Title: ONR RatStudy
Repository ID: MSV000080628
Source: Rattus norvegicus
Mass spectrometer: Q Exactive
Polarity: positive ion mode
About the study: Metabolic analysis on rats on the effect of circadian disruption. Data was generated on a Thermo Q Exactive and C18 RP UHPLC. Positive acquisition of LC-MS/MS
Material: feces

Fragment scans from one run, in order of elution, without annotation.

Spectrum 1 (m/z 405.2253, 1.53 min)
│ m/z │ intensité │
│ 70.0654 │ 11 │
│ 72.0810 │ 10 │
│ 74.0602 │ 9 │
│ 84.0808 │ 7 │
│ 86.0966 │ 9 │
│ 88.0392 │ 10 │
│ 102.0546 │ 5 │
│ 116.0701 │ 6 │
│ 136.0758 │ 6 │
│ 140.0682 │ 9 │
│ 149.0231 │ 5 │
│ 157.8184 │ 5 │
│ 203.1008 │ 6 │
│ 313.7793 │ 5 │
│ 405.2261 │ 100 │

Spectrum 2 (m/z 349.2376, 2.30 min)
│ m/z │ intensité │
│ 70.0655 │ 44 │
│ 72.0812 │ 49 │
│ 81.0700 │ 64 │
│ 86.0965 │ 73 │
│ 95.0856 │ 60 │
│ 105.0698 │ 56 │
│ 107.0857 │ 44 │
│ 119.0854 │ 51 │
│ 131.0853 │ 56 │
│ 145.1008 │ 47 │
│ 147.1168 │ 59 │
│ 157.1012 │ 54 │
│ 171.1166 │ 45 │
│ 211.1481 │ 49 │
│ 295.2043 │ 82 │
│ 313.2156 │ 94 │
│ 331.2265 │ 82 │
│ 349.2377 │ 100 │

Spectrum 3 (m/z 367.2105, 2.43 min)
│ m/z │ intensité │
│ 95.0855 │ 56 │
│ 105.0699 │ 51 │
│ 107.0855 │ 55 │
│ 119.0856 │ 98 │
│ 133.1013 │ 70 │
│ 145.1013 │ 73 │
│ 147.1170 │ 53 │
│ 157.1012 │ 63 │
│ 159.1169 │ 55 │
│ 182.0814 │ 64 │
│ 283.2050 │ 68 │
│ 285.1846 │ 58 │
│ 301.2155 │ 75 │
│ 313.2154 │ 65 │
│ 331.2264 │ 60 │
│ 349.2001 │ 52 │
│ 349.2379 │ 78 │
│ 367.2109 │ 100 │

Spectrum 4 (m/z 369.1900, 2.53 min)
│ m/z │ intensité │
│ 70.0653 │ 13 │
│ 81.0700 │ 19 │
│ 86.0966 │ 23 │
│ 95.0856 │ 20 │
│ 107.0856 │ 22 │
│ 119.0854 │ 15 │
│ 121.1008 │ 13 │
│ 124.0866 │ 21 │
│ 126.0915 │ 17 │
│ 133.1016 │ 18 │
│ 140.0685 │ 15 │
│ 145.1011 │ 21 │
│ 147.1165 │ 20 │
│ 159.1164 │ 13 │
│ 269.1899 │ 17 │
│ 317.2105 │ 18 │
│ 332.2298 │ 16 │
│ 369.1873 │ 100 │

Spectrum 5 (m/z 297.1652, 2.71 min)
│ m/z │ intensité │
│ 81.0700 │ 10 │
│ 93.0700 │ 8 │
│ 95.0855 │ 10 │
│ 105.0700 │ 8 │
│ 107.0491 │ 7 │
│ 107.0854 │ 10 │
│ 121.1009 │ 8 │
│ 131.0855 │ 8 │
│ 145.1014 │ 9 │
│ 157.1012 │ 7 │
│ 171.1167 │ 8 │
│ 215.1429 │ 8 │
│ 243.1380 │ 9 │
│ 251.1809 │ 10 │
│ 261.1471 │ 10 │
│ 279.1570 │ 9 │
│ 279.2101 │ 10 │
│ 297.1653 │ 100 │

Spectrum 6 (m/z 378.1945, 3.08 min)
│ m/z │ intensité │
│ 119.0855 │ 2 │
│ 133.1011 │ 9 │
│ 145.1012 │ 4 │
│ 156.0770 │ 2 │
│ 159.1169 │ 4 │
│ 215.1796 │ 100 │
│ 216.1830 │ 19 │
│ 261.1848 │ 4 │
│ 281.1144 │ 3 │
│ 297.1512 │ 18 │
│ 298.1546 │ 4 │
│ 343.1573 │ 6 │
│ 361.1084 │ 4 │

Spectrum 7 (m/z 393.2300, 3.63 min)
│ m/z │ intensité │
│ 81.0701 │ 21 │
│ 93.0700 │ 17 │
│ 95.0855 │ 21 │
│ 104.0707 │ 14 │
│ 107.0856 │ 16 │
│ 119.0856 │ 15 │
│ 121.1011 │ 21 │
│ 133.1011 │ 19 │
│ 135.1169 │ 21 │
│ 147.1166 │ 17 │
│ 159.1170 │ 17 │
│ 161.1325 │ 18 │
│ 255.2108 │ 17 │
│ 273.2211 │ 16 │
│ 356.2603 │ 19 │
│ 374.3105 │ 15 │
│ 375.2145 │ 23 │
│ 393.2256 │ 100 │

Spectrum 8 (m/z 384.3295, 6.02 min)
│ m/z │ intensité │
│ 92.0527 │ 12 │
│ 222.1822 │ 1 │
│ 367.3561 │ 1 │
│ 384.3297 │ 100 │

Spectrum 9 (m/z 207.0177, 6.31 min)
│ m/z │ intensité │
│ 57.0339 │ 2 │
│ 59.0497 │ 6 │
│ 73.0651 │ 42 │
│ 83.0606 │ 3 │
│ 115.9641 │ 100 │
│ 116.0529 │ 12 │
│ 124.0870 │ 7 │
│ 133.9743 │ 25 │
│ 143.8727 │ 3 │
│ 149.0712 │ 13 │
│ 156.9908 │ 5 │
│ 164.1182 │ 3 │
│ 165.0770 │ 3 │
│ 165.1140 │ 36 │
│ 165.9915 │ 5 │
│ 166.0975 │ 11 │
│ 184.0016 │ 14 │
│ 191.1431 │ 5 │

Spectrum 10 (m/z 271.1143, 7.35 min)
│ m/z │ intensité │
│ 72.9291 │ 3 │
│ 81.0698 │ 4 │
│ 162.9973 │ 6 │
│ 230.1377 │ 5 │
│ 271.1147 │ 100 │
